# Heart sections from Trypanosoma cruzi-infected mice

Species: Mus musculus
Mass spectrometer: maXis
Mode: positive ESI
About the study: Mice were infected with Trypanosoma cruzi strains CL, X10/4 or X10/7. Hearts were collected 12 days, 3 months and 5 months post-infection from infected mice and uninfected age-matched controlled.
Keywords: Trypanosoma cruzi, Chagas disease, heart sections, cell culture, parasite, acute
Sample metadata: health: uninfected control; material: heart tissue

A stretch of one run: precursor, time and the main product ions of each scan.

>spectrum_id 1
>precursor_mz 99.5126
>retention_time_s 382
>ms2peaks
98.007 [8]
97.010 [100]
94.944 [7]
92.946 [13]
90.951 [5]
89.963 [7]
88.929 [7]
88.005 [66]
83.998 [6]
79.000 [6]
74.938 [12]

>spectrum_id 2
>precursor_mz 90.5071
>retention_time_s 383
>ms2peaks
89.000 [23]
88.002 [26]
87.003 [100]
85.006 [29]
84.949 [30]
83.995 [26]
74.940 [40]

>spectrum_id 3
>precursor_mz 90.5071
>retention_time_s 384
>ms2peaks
89.003 [54]
88.004 [49]
87.004 [100]
79.000 [41]

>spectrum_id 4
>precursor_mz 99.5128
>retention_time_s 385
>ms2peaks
98.010 [14]
97.010 [100]
90.947 [33]
89.000 [7]
88.123 [8]
88.003 [34]
87.920 [5]
87.004 [52]
83.997 [10]
81.936 [5]
78.997 [15]
74.938 [17]

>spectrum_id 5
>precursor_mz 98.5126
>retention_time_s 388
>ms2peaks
97.010 [22]
96.010 [79]
92.950 [15]
90.945 [12]
89.954 [10]
88.005 [25]
87.005 [100]
84.003 [10]
82.937 [5]
79.001 [16]
78.001 [13]
75.946 [5]
74.937 [15]

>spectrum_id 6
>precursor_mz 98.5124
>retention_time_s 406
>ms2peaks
96.008 [28]
90.945 [30]
88.955 [7]
87.004 [100]
80.946 [7]

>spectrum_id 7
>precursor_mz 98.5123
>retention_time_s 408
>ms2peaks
97.011 [14]
96.010 [80]
90.948 [22]
88.004 [12]
87.004 [100]
75.988 [5]
74.997 [15]
74.937 [10]

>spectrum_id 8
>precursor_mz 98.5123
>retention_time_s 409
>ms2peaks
97.011 [12]
96.009 [76]
92.947 [14]
90.947 [100]
87.004 [99]
78.998 [17]
78.002 [25]
74.997 [21]

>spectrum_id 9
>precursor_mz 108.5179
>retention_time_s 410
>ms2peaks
100.945 [16]
99.949 [15]
98.938 [6]
97.008 [22]
96.011 [100]
95.013 [14]
87.004 [68]
86.006 [26]
84.005 [10]

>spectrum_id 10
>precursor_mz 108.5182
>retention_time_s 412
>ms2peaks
100.993 [8]
100.944 [12]
99.946 [16]
97.012 [10]
96.010 [70]
95.013 [22]
90.944 [7]
87.004 [100]
86.007 [16]
77.002 [12]
74.997 [9]

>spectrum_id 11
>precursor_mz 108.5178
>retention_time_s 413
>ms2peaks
101.022 [20]
99.950 [19]
97.929 [7]
96.010 [76]
95.014 [33]
90.974 [14]
90.946 [13]
87.005 [100]
86.007 [44]
84.003 [15]
74.997 [14]

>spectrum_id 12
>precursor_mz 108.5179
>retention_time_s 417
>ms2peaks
99.949 [11]
97.955 [5]
96.010 [38]
95.012 [20]
90.968 [6]
87.005 [100]
86.006 [14]
77.999 [10]

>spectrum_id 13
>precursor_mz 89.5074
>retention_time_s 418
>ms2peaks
87.005 [100]
82.996 [12]
74.997 [14]

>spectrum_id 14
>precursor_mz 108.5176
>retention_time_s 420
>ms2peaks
105.014 [8]
100.941 [6]
97.950 [7]
96.011 [46]
95.013 [7]
90.950 [26]
88.950 [6]
87.004 [100]
86.006 [26]
78.000 [12]

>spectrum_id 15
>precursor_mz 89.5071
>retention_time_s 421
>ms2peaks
87.006 [91]
86.009 [23]
84.503 [100]
80.497 [53]
75.495 [87]
